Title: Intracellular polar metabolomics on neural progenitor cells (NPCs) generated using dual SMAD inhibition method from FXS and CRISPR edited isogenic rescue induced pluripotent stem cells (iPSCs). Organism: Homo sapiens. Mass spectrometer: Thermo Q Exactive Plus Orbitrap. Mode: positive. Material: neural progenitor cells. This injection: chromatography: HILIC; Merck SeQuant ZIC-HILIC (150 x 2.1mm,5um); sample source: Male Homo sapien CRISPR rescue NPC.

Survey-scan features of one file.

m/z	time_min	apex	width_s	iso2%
172.097	4.92	2.8e5	73	-
191.081	4.92	2.7e5	56	-
150.074	4.92	2.4e5	16	-
161.071	4.92	2.0e5	54	-
207.113	4.92	1.9e5	54	-
168.102	4.92	1.8e5	20	-
111.044	4.92	1.7e5	75	-
192.065	4.92	1.6e5	36	-
136.056	4.92	1.3e5	29	-
189.102	4.92	1.2e5	27	-
120.091	4.92	1.1e5	107	-
210.076	4.92	1.1e5	31	-
82.066	4.92	1.1e5	37	-
198.112	4.92	9.4e4	34	-
186.112	4.92	9.2e4	9	-
247.107	4.92	9.2e4	40	-
238.118	4.92	8.0e4	26	-
236.103	4.92	7.7e4	7	-
122.096	4.92	7.2e4	9	-
294.154	4.94	2.2e5	20	-
229.154	4.97	3.4e5	20	-
229.118	4.97	2.9e5	177	-
276.144	4.97	1.1e5	21	-
208.108	4.97	1.1e5	48	-
149.082	4.97	8.8e4	26	-
196.108	4.97	8.6e4	16	-
546.488	4.97	8.2e4	24	-
139.098	4.99	7.7e5	14	-
118.083	4.99	1.5e5	20	-
128.954	4.99	1.1e5	19	-
132.150	5.01	6.9e4	10	-
152.107	5.01	6.8e4	9	-
167.101	5.01	6.7e4	10	-
88.112	5.04	4.1e5	50	-
136.076	5.04	1.8e5	47	-
253.121	5.04	1.3e5	10	-
120.066	5.04	7.7e4	6	-
271.129	5.04	6.9e4	14	-
124.076	5.06	7.2e5	78	-
138.091	5.06	2.9e5	14	-
